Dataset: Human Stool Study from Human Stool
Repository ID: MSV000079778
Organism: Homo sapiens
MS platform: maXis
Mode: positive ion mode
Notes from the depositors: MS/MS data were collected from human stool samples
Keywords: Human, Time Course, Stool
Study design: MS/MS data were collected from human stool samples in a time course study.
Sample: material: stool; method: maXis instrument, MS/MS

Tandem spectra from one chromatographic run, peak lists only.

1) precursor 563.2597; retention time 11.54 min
175.147: 2
215.178: 2
240.134: 2
277.213: 2
490.239: 2
491.228: 2
503.236: 5
504.244: 6
505.252: 3
543.399: 3
560.393: 3
560.407: 4
561.407: 15
563.259: 100

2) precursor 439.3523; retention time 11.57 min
107.088: 19
109.099: 19
119.085: 23
133.098: 23
135.114: 24
149.131: 40
163.149: 36
165.088: 20
189.161: 70
191.175: 39
201.159: 23
203.176: 100
205.192: 20
215.177: 19

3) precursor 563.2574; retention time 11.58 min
148.123: 5
161.129: 5
277.217: 6
319.216: 5
329.241: 7
423.364: 5
463.263: 5
500.131: 7
501.140: 6
543.400: 8
560.386: 6
561.404: 34
561.476: 7
563.258: 100

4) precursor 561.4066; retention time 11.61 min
163.001: 14
179.136: 17
233.104: 13
261.147: 15
279.203: 19
285.139: 17
371.293: 13
378.912: 12
477.259: 13
500.130: 20
504.245: 21
543.398: 18
559.388: 64
561.403: 100

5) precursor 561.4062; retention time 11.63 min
91.079: 12
119.085: 23
131.078: 10
299.189: 17
373.261: 12
413.189: 12
509.046: 12
543.394: 39
544.389: 13
545.404: 14
558.370: 11
559.295: 17
559.392: 80
561.409: 100

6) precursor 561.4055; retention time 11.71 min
111.076: 10
119.092: 11
129.827: 10
180.101: 14
189.157: 13
211.066: 10
223.165: 11
227.989: 10
335.211: 10
411.247: 10
543.390: 15
559.243: 13
559.387: 37
561.402: 100

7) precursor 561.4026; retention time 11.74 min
107.085: 15
137.101: 15
177.102: 16
197.187: 22
225.184: 19
255.181: 19
259.140: 15
321.235: 22
336.946: 17
500.130: 21
515.290: 15
559.287: 22
559.392: 100
561.403: 78

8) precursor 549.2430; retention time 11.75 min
435.215: 1
447.221: 2
461.214: 2
462.229: 2
477.257: 3
490.229: 6
491.235: 2
493.256: 2
495.279: 1
521.247: 8
522.251: 4
523.258: 4
525.264: 1
549.243: 100

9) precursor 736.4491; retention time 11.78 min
130.049: 9
162.021: 13
165.088: 68
170.021: 7
179.046: 75
180.052: 7
181.043: 10
215.048: 6
233.055: 25
290.080: 6
308.087: 100
309.089: 20
310.081: 16
612.384: 6

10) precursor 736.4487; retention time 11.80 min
116.016: 6
142.028: 5
144.010: 6
162.020: 28
163.024: 7
165.089: 60
166.092: 7
179.046: 74
215.045: 8
233.056: 43
245.054: 6
291.062: 10
308.088: 100
309.089: 20

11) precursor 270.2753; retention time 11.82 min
92.034: 7
97.065: 9
107.086: 11
131.078: 8
135.968: 7
163.107: 8
175.107: 7
189.158: 10
199.106: 7
201.157: 8
202.093: 10
238.808: 7
245.193: 9
270.274: 100

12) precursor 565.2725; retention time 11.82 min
107.084: 15
120.097: 11
213.120: 13
273.099: 12
292.262: 13
293.204: 15
395.285: 13
461.097: 12
505.248: 12
563.260: 28
563.345: 14
563.387: 14
563.409: 12
565.276: 100

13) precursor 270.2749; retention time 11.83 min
117.069: 9
121.059: 13
121.100: 9
130.123: 8
137.957: 9
155.085: 9
159.116: 14
161.056: 9
163.112: 16
173.092: 11
189.163: 13
197.135: 10
201.157: 11
270.276: 100

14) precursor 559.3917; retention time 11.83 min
133.104: 20
165.094: 26
197.190: 24
213.162: 16
244.158: 19
263.155: 26
269.096: 15
337.229: 19
396.250: 15
500.131: 19
556.364: 17
557.365: 20
557.445: 16
559.395: 100

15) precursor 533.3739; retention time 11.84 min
135.116: 15
159.113: 18
189.159: 16
197.190: 22
247.163: 17
281.172: 25
309.207: 21
311.213: 32
312.215: 25
435.246: 14
509.279: 36
521.244: 14
531.352: 17
533.376: 100

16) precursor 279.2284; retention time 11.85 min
95.084: 28
105.067: 16
109.102: 24
119.083: 32
133.099: 23
135.077: 16
135.112: 14
147.113: 27
149.022: 100
150.025: 19
151.112: 14
161.131: 21
175.146: 16
189.164: 23

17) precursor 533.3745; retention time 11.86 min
161.133: 26
165.091: 26
209.141: 13
281.170: 52
283.181: 24
309.197: 40
311.213: 37
384.316: 15
463.235: 19
509.290: 19
521.240: 14
522.265: 13
531.360: 21
533.372: 100

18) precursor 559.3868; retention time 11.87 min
111.117: 22
147.113: 19
173.134: 20
179.138: 23
207.191: 19
217.188: 36
235.204: 25
281.174: 37
337.204: 20
337.243: 26
338.228: 19
500.130: 23
557.375: 41
559.388: 100

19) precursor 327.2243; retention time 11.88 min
119.083: 18
131.094: 11
147.115: 18
176.998: 11
189.158: 17
190.995: 22
199.139: 14
213.017: 11
219.889: 13
238.080: 11
238.135: 13
241.024: 11
243.882: 11
327.224: 100

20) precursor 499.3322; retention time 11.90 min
107.081: 16
109.099: 20
123.116: 16
135.115: 18
147.116: 30
151.108: 13
159.089: 13
208.039: 15
221.127: 14
225.185: 15
412.364: 17
496.324: 14
497.351: 19
499.335: 100

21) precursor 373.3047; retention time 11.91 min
95.085: 40
107.083: 66
109.099: 51
119.085: 38
121.100: 59
133.098: 60
135.115: 100
147.115: 41
149.130: 99
163.144: 76
175.144: 41
177.126: 71
203.177: 53
209.151: 36

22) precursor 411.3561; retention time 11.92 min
109.100: 70
119.085: 44
121.100: 49
123.114: 43
135.115: 58
147.115: 100
161.129: 72
175.145: 67
177.160: 49
189.159: 49
191.174: 55
203.177: 93
215.175: 53
243.207: 48

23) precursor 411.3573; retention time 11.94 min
107.084: 46
109.100: 54
119.083: 47
133.100: 46
135.115: 72
147.115: 64
149.130: 62
161.130: 77
163.146: 48
175.147: 60
177.161: 70
191.177: 52
203.176: 100
215.175: 48

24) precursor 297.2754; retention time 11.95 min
93.070: 30
95.084: 37
107.085: 66
109.100: 46
111.079: 29
121.100: 65
135.115: 100
139.110: 28
149.131: 80
163.146: 44
177.161: 25
191.177: 31
247.239: 68
265.247: 44

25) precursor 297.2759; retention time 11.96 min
93.069: 31
95.085: 37
97.064: 32
107.084: 75
109.100: 38
111.080: 24
121.100: 88
135.115: 100
149.131: 58
163.146: 33
177.161: 25
191.177: 25
247.237: 36
265.249: 23

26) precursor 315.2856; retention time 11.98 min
95.084: 45
97.065: 25
107.085: 70
109.098: 58
111.079: 50
121.099: 100
135.115: 97
139.109: 34
149.130: 77
153.127: 38
163.144: 60
177.161: 46
247.237: 99
265.249: 58

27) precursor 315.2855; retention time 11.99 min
95.084: 33
97.100: 27
107.083: 45
109.100: 27
111.080: 35
121.100: 100
123.114: 26
135.114: 77
149.131: 74
163.145: 37
177.161: 37
191.175: 34
247.237: 74
265.250: 46

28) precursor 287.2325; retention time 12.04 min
95.086: 27
107.083: 45
109.098: 33
115.052: 24
121.064: 21
134.101: 21
135.078: 31
136.077: 24
147.115: 41
149.093: 19
157.097: 21
177.120: 23
195.870: 21
287.229: 100

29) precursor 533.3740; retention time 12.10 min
119.083: 45
123.084: 18
151.069: 20
247.161: 35
263.130: 20
281.166: 19
283.183: 18
311.213: 100
312.224: 23
403.356: 17
455.345: 19
499.356: 18
531.358: 17
533.373: 64

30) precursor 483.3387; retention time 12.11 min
110.104: 10
121.097: 12
144.103: 10
149.094: 10
150.101: 10
161.161: 10
220.071: 10
249.993: 11
295.259: 10
413.321: 11
465.323: 24
466.330: 29
481.357: 11
483.338: 100

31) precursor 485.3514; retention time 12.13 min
101.056: 3
109.100: 3
123.083: 4
165.091: 3
184.963: 3
207.107: 3
283.921: 3
317.144: 3
340.178: 3
370.204: 3
465.324: 9
482.032: 3
483.337: 10
485.353: 100

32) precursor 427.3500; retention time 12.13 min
109.100: 9
135.116: 13
149.094: 14
151.074: 13
159.117: 9
163.145: 9
165.088: 100
166.090: 16
177.087: 22
191.104: 13
201.155: 9
203.103: 14
205.115: 11
425.279: 9

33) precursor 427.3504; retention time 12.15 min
135.113: 6
149.094: 13
163.108: 6
165.088: 100
166.089: 13
175.108: 7
176.079: 8
177.088: 26
189.147: 6
191.102: 23
203.103: 8
205.117: 8
219.134: 6
233.148: 7

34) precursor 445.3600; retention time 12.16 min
109.099: 10
133.104: 10
149.094: 100
149.132: 11
150.097: 28
163.108: 12
165.088: 83
166.092: 18
177.087: 15
191.103: 20
203.101: 15
203.143: 10
205.118: 21
231.132: 13

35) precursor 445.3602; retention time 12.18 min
147.116: 12
149.094: 100
150.098: 15
165.088: 86
166.091: 12
175.106: 10
178.093: 10
189.087: 12
189.122: 10
191.103: 16
203.099: 11
204.114: 14
205.118: 25
298.270: 23

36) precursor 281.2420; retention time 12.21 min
97.062: 11
97.097: 11
103.080: 11
121.033: 11
121.099: 12
149.021: 100
149.128: 16
150.021: 18
168.015: 13
182.993: 11
209.892: 11
211.095: 12
261.893: 11
263.174: 11

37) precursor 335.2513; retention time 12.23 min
95.084: 10
105.065: 7
107.057: 6
118.977: 6
135.084: 6
149.022: 7
150.137: 6
163.150: 6
168.067: 6
168.864: 7
189.109: 7
211.060: 7
333.339: 6
335.251: 100

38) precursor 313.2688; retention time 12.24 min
95.085: 34
109.101: 46
123.115: 71
137.094: 34
137.130: 29
141.125: 100
142.128: 45
147.113: 44
161.130: 38
163.145: 29
183.171: 32
235.236: 28
245.221: 42
253.249: 53

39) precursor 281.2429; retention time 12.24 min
95.106: 13
121.024: 17
134.095: 100
135.102: 25
141.138: 11
149.021: 59
154.991: 11
159.111: 12
161.134: 11
171.113: 11
196.060: 12
211.128: 18
216.123: 12
236.072: 11

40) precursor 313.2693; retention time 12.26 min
95.084: 28
105.069: 21
107.085: 26
109.101: 29
119.084: 19
123.115: 29
133.099: 24
141.125: 100
147.115: 23
161.129: 16
163.144: 15
169.156: 16
245.223: 17
253.249: 30

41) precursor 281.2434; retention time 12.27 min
91.052: 16
109.101: 13
119.083: 14
121.028: 17
121.108: 16
134.094: 100
149.020: 68
149.053: 11
150.027: 17
189.166: 11
210.096: 11
210.123: 14
211.132: 16
212.130: 11

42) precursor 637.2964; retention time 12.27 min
147.113: 9
239.043: 10
327.225: 27
335.249: 17
337.019: 42
393.081: 50
394.083: 10
469.110: 10
525.173: 41
526.176: 15
581.235: 100
582.239: 32
583.239: 10
637.294: 27

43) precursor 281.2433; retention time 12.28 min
105.068: 19
106.064: 13
107.082: 16
108.081: 13
119.083: 15
120.088: 13
134.095: 100
135.115: 21
149.022: 37
150.025: 15
199.176: 14
210.126: 16
211.131: 19
243.136: 13

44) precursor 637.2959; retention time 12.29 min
147.114: 11
239.044: 20
327.225: 50
328.225: 12
335.250: 27
337.018: 29
393.081: 43
394.086: 21
469.109: 13
525.170: 57
526.180: 23
581.235: 100
582.237: 43
637.295: 36

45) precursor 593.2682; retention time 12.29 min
147.111: 3
185.006: 3
447.207: 3
460.213: 3
461.225: 3
505.211: 8
506.215: 3
520.234: 5
533.247: 20
534.252: 5
535.264: 4
565.257: 3
591.413: 3
593.267: 100

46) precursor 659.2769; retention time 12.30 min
139.042: 13
158.097: 12
199.141: 12
207.119: 14
225.116: 13
315.151: 12
335.253: 100
344.220: 17
345.194: 12
350.266: 15
356.257: 13
583.315: 13
657.412: 12
659.272: 35

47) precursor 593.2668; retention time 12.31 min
109.101: 5
165.160: 5
180.099: 6
209.155: 5
459.206: 5
461.229: 4
470.258: 9
505.217: 13
533.248: 25
534.245: 8
535.258: 7
575.251: 5
591.421: 5
593.267: 100

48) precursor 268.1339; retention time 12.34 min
190.098: 25
195.088: 28
196.095: 45
202.096: 79
203.104: 48
204.110: 24
209.102: 54
210.111: 53
216.096: 44
217.117: 45
223.100: 24
224.120: 29
238.124: 100
239.126: 35

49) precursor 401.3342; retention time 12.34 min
109.062: 7
137.058: 100
138.061: 13
139.060: 2
149.058: 3
149.090: 3
151.072: 4
163.071: 14
164.076: 3
165.088: 3
177.088: 29
178.090: 5
191.105: 10
192.105: 5

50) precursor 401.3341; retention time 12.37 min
109.064: 6
121.061: 3
135.077: 2
137.057: 100
138.061: 10
151.073: 5
163.071: 8
166.082: 2
177.088: 33
178.091: 4
191.105: 12
192.106: 5
205.116: 3
317.247: 2

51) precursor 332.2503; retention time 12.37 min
95.085: 64
109.099: 26
119.084: 36
123.090: 24
123.115: 55
141.126: 58
142.126: 29
147.116: 46
161.145: 26
176.142: 27
179.173: 41
245.222: 45
253.250: 100
263.229: 32

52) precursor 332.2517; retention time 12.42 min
95.082: 51
105.064: 36
107.083: 38
119.085: 49
130.998: 48
141.126: 53
142.129: 36
152.124: 35
161.130: 49
169.159: 42
235.239: 54
253.246: 59
265.249: 46
281.242: 100

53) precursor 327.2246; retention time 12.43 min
107.081: 11
109.102: 17
119.084: 18
123.116: 14
132.994: 12
141.125: 22
149.126: 12
151.157: 10
175.147: 10
179.177: 10
220.871: 20
247.836: 10
253.245: 29
327.225: 100

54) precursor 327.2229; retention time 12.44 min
107.081: 18
109.101: 15
138.129: 17
141.125: 18
163.148: 15
178.987: 14
192.866: 20
210.875: 16
233.901: 18
238.107: 13
238.877: 20
253.249: 20
296.942: 13
327.224: 100

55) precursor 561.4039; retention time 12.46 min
146.093: 8
189.157: 10
207.171: 8
281.168: 12
309.210: 12
335.210: 7
337.232: 26
339.254: 10
482.151: 7
500.117: 10
544.123: 7
558.390: 13
559.386: 32
561.402: 100

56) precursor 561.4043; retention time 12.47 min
121.100: 7
137.116: 7
207.177: 8
263.158: 7
283.193: 9
311.214: 20
325.086: 8
337.230: 28
338.066: 11
338.232: 13
446.349: 7
500.122: 9
559.386: 23
561.404: 100

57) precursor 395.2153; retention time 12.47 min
142.996: 47
153.018: 43
156.976: 38
158.992: 88
170.992: 94
173.008: 71
174.990: 100
181.049: 58
187.020: 43
189.003: 82
191.001: 48
199.021: 48
313.160: 51
331.175: 63

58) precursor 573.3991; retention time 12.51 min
131.082: 15
189.155: 18
227.139: 16
263.270: 14
291.218: 17
306.248: 15
313.037: 14
441.319: 15
536.482: 15
537.979: 14
555.426: 15
557.400: 17
571.387: 34
573.398: 100

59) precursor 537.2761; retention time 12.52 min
434.236: 2
435.243: 3
436.251: 2
437.261: 5
438.262: 2
447.208: 2
449.225: 5
463.243: 2
507.267: 5
508.242: 3
509.281: 9
510.284: 2
535.261: 40
537.277: 100

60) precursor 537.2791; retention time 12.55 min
435.216: 2
435.245: 2
436.253: 2
437.262: 4
447.211: 2
449.227: 5
450.230: 2
463.243: 2
507.267: 3
508.241: 3
509.282: 9
510.286: 3
535.262: 23
537.279: 100

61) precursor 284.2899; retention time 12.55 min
102.090: 9
107.083: 15
109.067: 10
115.964: 8
121.099: 15
133.101: 11
149.127: 11
163.144: 9
173.094: 8
201.053: 9
202.859: 10
220.862: 9
282.215: 11
284.289: 100

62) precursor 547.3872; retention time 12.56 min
95.084: 14
125.132: 11
140.167: 11
149.125: 12
175.141: 16
207.002: 11
315.782: 11
323.212: 14
386.305: 11
439.487: 12
521.245: 31
544.368: 12
545.372: 42
547.392: 100

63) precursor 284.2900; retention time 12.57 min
100.074: 7
102.089: 12
135.037: 6
135.117: 6
144.136: 7
156.089: 10
159.114: 6
175.109: 8
186.184: 6
215.883: 13
233.899: 7
238.874: 10
269.219: 6
284.289: 100

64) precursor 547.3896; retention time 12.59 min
109.105: 17
125.152: 16
132.101: 16
145.104: 18
165.091: 28
179.181: 21
253.138: 17
257.239: 17
470.368: 24
511.019: 17
521.236: 17
545.029: 16
545.379: 57
547.386: 100

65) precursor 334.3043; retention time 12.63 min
95.087: 16
96.045: 9
107.085: 9
109.097: 16
112.078: 9
121.100: 10
135.111: 9
149.090: 11
151.110: 11
154.120: 10
168.134: 9
182.152: 12
260.231: 10
334.304: 100

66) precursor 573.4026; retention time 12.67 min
132.101: 15
135.079: 19
135.113: 16
136.115: 16
147.134: 16
161.049: 18
189.160: 15
235.163: 15
264.261: 15
349.235: 20
489.145: 17
509.168: 15
571.391: 66
573.403: 100

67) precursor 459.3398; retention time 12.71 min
107.046: 3
109.098: 4
135.112: 3
137.093: 10
147.113: 3
149.093: 9
159.114: 3
165.088: 100
166.091: 13
177.087: 6
187.109: 3
191.104: 3
205.119: 6
414.340: 3

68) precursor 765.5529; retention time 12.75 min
215.174: 8
245.148: 8
309.252: 27
337.247: 17
339.263: 9
355.257: 100
356.261: 34
357.271: 89
358.275: 25
359.279: 8
373.268: 26
374.269: 10
729.532: 29
730.538: 14

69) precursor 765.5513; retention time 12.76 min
229.195: 11
245.147: 10
309.251: 27
310.256: 15
337.245: 19
339.260: 9
355.257: 100
356.258: 34
357.270: 76
358.273: 14
373.265: 34
374.271: 15
729.532: 35
730.535: 13

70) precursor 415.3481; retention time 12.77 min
97.100: 4
105.068: 2
123.079: 7
124.082: 2
151.072: 100
152.076: 10
163.107: 2
165.086: 2
177.090: 2
191.102: 19
192.103: 5
205.118: 3

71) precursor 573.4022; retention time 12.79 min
121.100: 12
147.112: 16
161.122: 13
168.100: 13
197.188: 11
215.200: 12
219.113: 12
301.139: 18
349.228: 15
351.249: 16
370.297: 12
557.407: 25
571.388: 23
573.403: 100

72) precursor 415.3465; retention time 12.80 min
119.084: 6
126.977: 5
151.073: 100
152.077: 15
163.110: 6
177.087: 11
191.103: 22
192.105: 6
201.157: 7
205.123: 8
217.000: 6
255.206: 5
273.217: 12
324.280: 5

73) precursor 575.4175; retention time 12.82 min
119.085: 16
139.109: 21
147.113: 18
149.128: 17
255.205: 21
279.221: 23
307.254: 17
418.341: 17
420.238: 17
523.435: 31
557.408: 20
573.406: 68
573.470: 19
575.415: 100

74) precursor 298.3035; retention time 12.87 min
107.085: 12
109.096: 9
111.119: 6
116.101: 11
135.110: 9
163.117: 7
215.885: 8
228.891: 8
233.894: 6
239.246: 6
254.280: 6
255.217: 6
257.238: 8
298.302: 100

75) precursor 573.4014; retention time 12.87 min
47.010: 14
111.084: 15
115.059: 14
135.119: 22
169.101: 18
201.159: 16
235.891: 14
261.138: 19
301.131: 17
351.259: 15
389.329: 14
391.357: 20
571.381: 29
573.403: 100

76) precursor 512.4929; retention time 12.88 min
107.963: 12
165.088: 19
187.137: 14
205.169: 12
239.089: 14
256.257: 72
257.255: 26
274.266: 19
283.258: 100
284.258: 15
300.972: 13
311.282: 17
346.975: 13
512.496: 81

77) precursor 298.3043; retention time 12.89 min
102.087: 14
115.963: 13
120.078: 9
129.064: 10
135.117: 8
139.112: 9
145.101: 11
156.088: 8
173.126: 8
201.160: 8
207.016: 10
215.887: 11
228.896: 9
298.304: 100

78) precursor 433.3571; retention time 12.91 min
109.102: 2
123.078: 3
150.065: 8
151.072: 100
152.076: 11
164.077: 2
165.085: 2
176.083: 2
177.088: 6
191.102: 12
192.105: 3
205.116: 5
385.311: 2
415.342: 2

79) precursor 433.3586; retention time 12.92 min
123.078: 4
135.088: 4
150.064: 5
151.073: 100
152.076: 14
165.088: 20
166.091: 3
173.092: 4
177.089: 8
191.104: 17
205.119: 10
206.121: 3
295.132: 4
433.360: 5

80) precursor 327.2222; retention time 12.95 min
109.098: 11
116.972: 10
117.961: 10
119.087: 16
165.110: 11
188.996: 14
192.871: 10
195.067: 11
228.884: 13
233.894: 20
235.889: 10
238.873: 20
325.208: 15
327.223: 100

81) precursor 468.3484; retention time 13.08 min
128.985: 10
166.011: 9
185.007: 9
185.036: 9
186.060: 12
187.031: 16
215.092: 9
229.111: 9
281.817: 9
305.275: 34
319.182: 10
448.668: 9
466.536: 14
468.350: 100

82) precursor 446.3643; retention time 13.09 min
137.092: 6
151.074: 6
164.080: 23
165.087: 100
166.091: 21
177.086: 22
179.107: 6
189.088: 6
191.103: 12
203.101: 13
205.120: 22
231.134: 6
427.350: 10
428.356: 28

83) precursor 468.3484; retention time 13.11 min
143.000: 12
176.976: 15
186.060: 32
198.998: 19
238.938: 13
247.048: 15
270.956: 15
287.050: 12
287.950: 12
302.139: 13
305.275: 16
421.200: 12
466.523: 15
468.345: 100

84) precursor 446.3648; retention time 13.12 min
149.091: 18
161.096: 9
164.081: 39
165.088: 100
166.091: 21
175.109: 10
177.087: 12
189.086: 12
201.121: 13
205.117: 20
213.138: 9
219.134: 13
428.356: 47
429.357: 13

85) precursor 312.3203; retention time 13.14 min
102.088: 19
105.071: 10
116.106: 10
116.962: 10
140.982: 12
172.157: 10
174.988: 10
178.848: 10
179.039: 11
207.164: 10
217.882: 11
267.125: 11
310.308: 23
312.320: 100

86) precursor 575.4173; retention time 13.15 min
95.084: 19
112.992: 22
123.113: 29
135.116: 25
155.087: 20
161.130: 26
163.150: 19
165.126: 25
165.159: 18
246.203: 21
247.236: 25
263.228: 18
573.400: 67
575.414: 100

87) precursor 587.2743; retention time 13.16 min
159.111: 3
227.111: 3
240.122: 2
271.138: 5
286.124: 8
287.133: 4
288.140: 4
289.149: 2
299.134: 100
299.216: 2
300.137: 18
301.147: 24
302.150: 8
303.145: 2

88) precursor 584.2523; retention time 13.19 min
213.096: 2
225.098: 2
227.113: 5
269.100: 2
271.103: 4
271.138: 2
286.126: 19
287.131: 5
288.138: 4
297.117: 4
299.133: 100
300.135: 17
301.147: 13
584.251: 6

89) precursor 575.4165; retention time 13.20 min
119.080: 5
135.116: 7
149.128: 5
245.145: 6
247.234: 8
277.215: 5
283.177: 5
309.198: 5
311.206: 5
333.240: 5
351.244: 13
573.401: 53
573.492: 5
575.414: 100

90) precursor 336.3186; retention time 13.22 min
91.057: 6
95.092: 7
99.063: 5
114.086: 5
140.105: 6
168.135: 8
168.972: 6
201.168: 5
221.133: 5
280.258: 20
281.266: 6
296.174: 6
334.140: 7
336.318: 100

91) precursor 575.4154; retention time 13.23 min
133.124: 4
161.127: 6
247.235: 5
255.220: 5
265.249: 7
281.163: 8
311.215: 5
323.212: 9
351.240: 14
353.259: 5
557.445: 4
558.418: 5
573.400: 41
575.417: 100
